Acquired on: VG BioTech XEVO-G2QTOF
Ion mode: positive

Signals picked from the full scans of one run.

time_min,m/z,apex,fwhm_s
4.20,633.129,7.6e2,3
4.20,503.027,3.5e2,4
4.20,614.142,6.1e2,3
4.21,633.139,4.9e2,1
4.21,289.058,5.3e2,1
4.22,595.107,3.7e2,1
4.22,289.061,4.6e2,1
4.23,141.090,3.2e2,1
4.23,414.236,3.2e2,2
4.23,317.065,5.1e2,1
4.23,451.117,3.9e2,1
4.24,325.108,4.0e2,1
4.24,186.954,3.7e2,1
4.24,110.020,4.9e2,4
4.24,595.376,4.5e2,0
4.24,130.967,4.7e2,2
4.24,112.017,3.7e2,0
4.25,757.438,5.0e2,2
4.25,128.949,3.5e2,1
4.25,435.169,3.6e2,2
4.25,450.124,5.4e2,1
4.26,169.978,5.5e2,1
4.26,109.101,5.2e2,2
4.27,592.299,3.9e2,1
4.27,596.187,4.7e2,1
4.27,185.080,4.9e2,1
4.28,185.085,4.7e2,1
4.28,592.311,3.0e2,1
4.29,139.075,5.9e2,3
4.29,185.078,5.7e2,3
4.29,197.117,4.3e2,2
4.29,182.985,3.1e2,1
4.29,592.291,4.4e2,3
4.30,255.160,3.7e2,3
4.30,371.209,6.1e2,1
4.30,167.072,3.7e2,2
4.30,449.118,4.3e2,1
4.31,371.201,4.8e2,1
4.32,595.382,3.5e2,2
4.32,130.967,5.8e2,1
4.32,169.974,3.8e2,1
4.33,185.083,3.1e2,1
4.34,171.994,3.1e2,1
4.34,186.956,3.0e2,4
4.34,169.978,5.1e2,2
4.34,112.018,3.6e2,2
4.35,595.160,3.1e2,2
4.35,254.152,4.1e2,1
4.36,141.091,5.2e2,4
4.36,409.160,3.8e2,2
4.36,416.264,3.1e2,2
4.36,169.085,7.3e2,3
4.36,371.210,4.9e2,1
4.37,409.167,5.3e2,2
4.37,416.271,3.7e2,0
4.37,449.107,7.8e2,1
4.37,137.095,6.2e2,2
4.37,585.235,4.2e2,2
4.38,141.088,3.4e2,1
4.38,130.966,4.8e2,5
4.38,409.161,3.6e2,1
4.39,405.129,3.2e2,2
4.39,192.148,3.5e2,2
4.39,449.109,4.3e2,1
4.41,186.957,4.0e2,2
4.41,182.984,3.9e2,1
4.41,141.091,4.6e2,4
4.41,112.017,4.8e2,1
4.42,128.953,4.3e2,1
4.42,251.124,3.4e2,1
4.44,186.959,3.1e2,1
4.45,287.050,3.8e2,2
4.45,128.950,3.9e2,2
4.45,371.210,3.2e2,1
4.46,163.038,4.3e2,1
4.48,130.966,5.4e2,4
4.48,137.095,3.3e2,2
4.48,110.020,5.1e2,5
4.48,186.956,4.4e2,4
4.49,133.100,8.3e2,2
4.49,592.302,4.6e2,2
4.49,128.949,3.5e2,3
4.49,149.045,3.2e2,2
4.49,592.278,3.1e2,1
4.50,137.098,3.4e2,1
4.52,576.306,8.5e2,0
4.52,175.148,5.8e2,3
4.52,577.300,4.5e2,2
4.52,133.101,3.2e2,1
4.52,135.117,6.5e2,3
4.53,194.161,4.7e2,1
4.53,251.131,4.4e2,1
4.53,576.282,4.6e2,1
4.53,411.178,5.7e2,1
4.54,119.085,3.6e2,2
4.54,128.955,3.2e2,1
4.54,186.957,4.8e2,2
4.54,576.297,4.6e2,1
4.54,112.018,4.4e2,2
4.55,130.965,4.2e2,1
4.55,128.950,3.5e2,2
4.56,158.005,3.1e2,1
4.56,625.275,3.2e2,1
4.57,606.273,3.3e2,1
4.57,128.952,4.9e2,1
4.58,169.978,4.8e2,5
4.58,549.214,4.4e2,1
4.58,128.949,3.3e2,1
4.58,186.953,3.1e2,1
4.58,624.273,7.4e2,1
4.59,191.147,3.4e2,1
4.59,610.284,8.1e2,1
4.60,583.222,3.2e2,2
4.60,128.950,4.4e2,2
4.60,169.082,3.9e2,1
4.61,159.069,5.5e2,2
4.61,110.022,4.2e2,2
4.61,422.201,8.3e2,2
4.61,286.636,4.6e2,2
4.62,169.086,5.8e2,2
4.62,610.272,3.8e2,1
4.62,404.190,3.1e2,1
4.62,186.956,3.0e2,1
4.62,422.204,6.1e2,1
4.63,610.309,3.7e2,1
4.63,592.283,7.1e2,1
4.65,186.954,3.1e2,1
4.65,742.447,5.2e2,2
4.65,112.018,3.7e2,1
4.66,423.250,3.2e2,0
4.66,325.105,3.1e2,1
4.66,325.116,8.2e2,2
4.66,742.464,4.0e2,1
4.66,802.823,3.2e2,2
4.66,580.394,4.1e2,3
4.67,590.277,5.5e2,3
4.67,175.150,3.5e2,1
4.67,128.951,4.4e2,2
4.67,592.301,4.1e2,1
4.67,591.286,3.8e2,1
4.67,592.282,3.6e2,1
4.67,175.147,3.5e2,2
4.67,608.298,3.7e2,0
4.71,533.223,8.4e2,3
4.71,130.964,3.6e2,2
4.71,128.948,3.1e2,1
4.72,169.085,5.3e2,2
4.72,143.069,3.7e2,3
4.72,737.352,3.2e2,1
4.72,407.245,4.2e2,1
4.72,741.431,4.1e2,1
4.72,453.268,4.3e2,1
4.72,533.208,4.6e2,1
4.72,186.957,3.9e2,3
4.73,407.258,7.2e2,1
4.73,741.441,5.0e2,1
4.73,737.334,3.5e2,1
4.73,738.330,3.1e2,1
4.73,209.152,4.6e2,3
4.73,365.138,4.3e2,3
4.74,458.212,5.1e2,1
4.74,209.155,5.0e2,2
4.74,133.101,4.8e2,1
4.74,421.181,4.6e2,1
4.75,495.173,3.8e2,1
4.76,495.162,5.4e2,1
4.76,133.103,3.4e2,2
4.76,608.295,5.4e2,1
4.78,186.959,3.0e2,1
4.78,112.019,3.3e2,1
4.79,453.261,5.1e2,1
4.79,579.395,3.9e2,0
4.79,128.951,4.6e2,1
4.79,112.017,4.0e2,1
4.79,151.073,3.1e2,1
4.79,608.289,6.2e2,4
4.80,471.273,5.1e2,2
4.80,169.980,3.5e2,1
4.80,459.312,3.2e2,1
4.80,130.966,5.4e2,3
4.80,608.272,4.4e2,1
4.81,607.280,5.1e2,1
4.81,453.269,4.5e2,1
4.81,625.294,4.9e2,1
4.81,439.210,3.8e2,1
4.82,441.298,3.2e2,3
4.82,569.240,6.2e2,3
4.82,125.096,3.6e2,3
4.82,607.279,7.7e2,1
4.82,624.300,7.5e2,1
4.82,299.167,4.2e2,1
4.83,207.156,3.5e2,2
4.83,569.251,5.1e2,2
4.83,607.266,4.4e2,1
4.83,209.152,3.4e2,1
4.84,169.980,3.4e2,1
4.85,110.020,5.7e2,3
4.85,460.214,3.4e2,1
4.85,207.159,5.1e2,2
4.85,497.187,6.7e2,1
4.85,191.143,6.1e2,3
4.86,135.118,5.5e2,1
4.86,125.098,3.5e2,1
4.86,112.016,3.7e2,1
4.87,606.270,4.0e2,2
4.87,504.280,3.4e2,2
4.87,175.154,3.5e2,1
4.87,497.189,8.1e2,1
4.88,135.116,7.2e2,1
4.88,175.148,8.2e2,4
4.88,212.172,5.9e2,1
4.88,119.086,4.3e2,2
4.88,130.966,4.9e2,3
4.88,135.120,3.4e2,1
4.90,169.978,4.5e2,2
4.90,186.956,3.6e2,0
4.91,505.205,3.6e2,2
4.91,112.018,5.8e2,2
4.92,169.086,4.8e2,2
4.93,441.291,4.8e2,1
4.93,169.975,4.2e2,1
4.94,810.360,4.7e2,1
4.94,423.289,4.6e2,1
4.94,405.290,3.4e2,1
4.94,327.234,3.8e2,3
4.95,365.145,3.8e2,1
4.96,812.363,6.6e2,0
4.96,378.661,5.7e2,1
4.96,128.951,4.0e2,5
4.96,309.214,3.1e2,1
4.97,753.343,4.8e2,1
4.97,606.257,4.8e2,1
4.97,125.096,3.8e2,1
4.97,812.378,3.6e2,1
4.97,551.240,3.4e2,1
4.97,636.296,3.3e2,1
4.97,379.160,3.4e2,0
4.97,753.313,3.3e2,1
4.97,607.273,5.3e2,2
4.97,130.963,3.4e2,1
4.97,127.040,3.1e2,1
4.98,327.239,4.7e2,1
4.98,576.291,4.0e2,1
4.98,626.280,5.3e2,1
4.98,607.288,4.5e2,0
4.98,187.061,3.7e2,1
4.98,186.956,3.2e2,4
4.98,792.329,4.9e2,1
4.98,608.261,3.8e2,1
4.98,825.427,3.3e2,1
4.98,794.358,3.3e2,1
4.99,459.315,4.6e2,2
4.99,327.244,3.4e2,1
4.99,423.291,8.4e2,3
4.99,425.268,4.5e2,1
4.99,169.978,4.2e2,5
4.99,420.189,4.1e2,1
4.99,205.071,4.0e2,1
4.99,551.232,5.2e2,2
4.99,405.279,6.0e2,3
4.99,299.236,3.2e2,1
5.00,606.259,6.7e2,1
5.00,626.280,4.8e2,1
5.00,608.284,3.1e2,1
5.00,420.183,3.3e2,1
5.00,754.327,8.1e2,3
5.00,365.147,4.0e2,1
5.00,345.248,3.9e2,1
5.01,567.226,4.5e2,2
5.01,553.248,3.4e2,1
5.01,754.353,3.1e2,1
5.01,626.291,3.1e2,1
5.02,608.285,4.0e2,1
5.02,158.002,3.2e2,0
5.03,110.017,3.1e2,1
5.03,675.346,4.7e2,1
5.03,110.019,4.3e2,3
5.04,130.966,4.7e2,1
5.04,665.316,4.0e2,0
5.04,675.361,4.0e2,1
5.05,753.306,4.3e2,1
5.05,647.292,3.6e2,1
5.05,647.304,4.9e2,2
5.05,130.968,3.4e2,1
5.06,169.974,4.6e2,1
5.06,381.145,3.6e2,1
5.06,534.219,3.3e2,1
5.06,665.311,3.1e2,1
5.07,169.087,6.6e2,3
5.07,169.977,4.0e2,6
5.07,737.326,3.3e2,2
5.08,169.082,4.4e2,1
5.08,590.279,4.4e2,1
5.08,130.967,4.3e2,1
5.08,739.346,3.5e2,1
5.08,381.142,3.3e2,1
5.09,567.220,5.6e2,1
5.10,381.136,3.8e2,1
5.10,128.951,4.2e2,3
5.10,533.224,8.3e2,1
5.11,169.089,3.3e2,1
5.12,112.014,3.7e2,1
5.13,254.153,6.9e2,2
5.13,237.125,3.8e2,2
5.14,112.018,5.4e2,1
5.14,130.967,4.2e2,1
5.14,254.150,3.2e2,1
5.16,365.145,4.3e2,1
5.17,572.273,4.8e2,1
5.17,110.020,4.6e2,1
5.17,572.286,3.9e2,1
5.18,186.957,3.2e2,1
5.18,591.273,3.3e2,2
5.19,365.143,4.4e2,1
5.19,314.137,3.3e2,2
5.19,569.246,3.3e2,1
5.19,590.266,5.7e2,1
5.23,217.125,3.7e2,2
5.23,277.635,5.4e2,2
5.23,646.240,4.8e2,0
5.23,425.198,4.0e2,1
5.23,1215.518,3.4e2,1
5.23,1215.616,4.8e2,1
5.24,420.185,3.6e2,1
5.24,593.286,8.0e2,0
5.24,1217.537,3.1e2,1
5.24,635.261,3.1e2,1
5.24,265.160,5.5e2,3
5.24,593.272,4.9e2,1
5.24,404.204,4.4e2,1
5.24,646.248,4.3e2,2
5.24,286.635,4.1e2,1
5.24,1216.543,6.1e2,1
5.24,425.205,4.5e2,2
5.24,203.127,3.5e2,1
5.24,170.089,7.4e2,4
5.24,286.639,3.7e2,1
5.24,323.616,3.5e2,1
5.25,593.284,5.9e2,1
5.25,777.349,4.1e2,1
5.25,170.093,4.9e2,1
5.25,277.632,7.6e2,2
5.26,170.084,3.5e2,2
5.26,128.951,3.8e2,3
5.26,797.369,3.9e2,1
5.26,302.188,4.5e2,1
5.26,777.359,4.2e2,1
5.26,265.162,3.6e2,1
5.27,592.265,7.2e2,1
5.27,777.343,8.1e2,2
5.28,371.174,4.3e2,2
5.28,379.668,6.5e2,2
5.28,130.966,3.3e2,5
5.29,591.262,4.9e2,1
5.29,361.659,3.7e2,2
5.29,776.362,6.7e2,1
5.29,610.267,6.8e2,1
5.29,388.673,3.7e2,1
5.29,415.634,3.2e2,1
5.29,308.089,3.1e2,1
5.29,416.638,3.1e2,2
5.30,583.229,3.4e2,1
5.30,797.346,3.2e2,1
5.30,609.261,7.8e2,1
5.31,128.950,3.3e2,2
5.32,796.368,6.7e2,1
5.32,123.082,3.4e2,1
5.32,110.018,4.1e2,1
5.32,125.092,4.0e2,1
5.32,719.330,5.0e2,1
5.32,381.137,4.3e2,1
5.32,608.305,3.9e2,1
5.32,265.155,3.4e2,1
5.33,485.257,6.5e2,2
5.34,738.360,6.3e2,0
5.34,795.381,5.2e2,1
5.34,549.206,3.4e2,1
5.34,381.133,4.3e2,2
5.34,451.252,7.1e2,1
5.34,585.225,3.6e2,1
5.35,568.240,4.1e2,2
5.35,585.206,3.2e2,1
5.35,549.214,5.8e2,1
5.35,155.107,3.4e2,2
5.35,740.322,5.2e2,1
5.35,110.022,3.9e2,1
5.35,720.327,5.0e2,1
5.35,397.129,4.9e2,1
5.35,422.201,4.5e2,1
5.35,1201.441,3.2e2,2
5.36,552.243,3.6e2,1
5.36,585.227,7.7e2,2
5.36,283.162,4.7e2,1
5.36,170.089,8.4e2,4
5.36,547.206,5.5e2,2
5.37,342.153,7.1e2,3
5.37,485.255,3.5e2,3
5.37,720.320,7.0e2,2
5.37,794.342,4.9e2,2
5.37,719.311,8.2e2,1
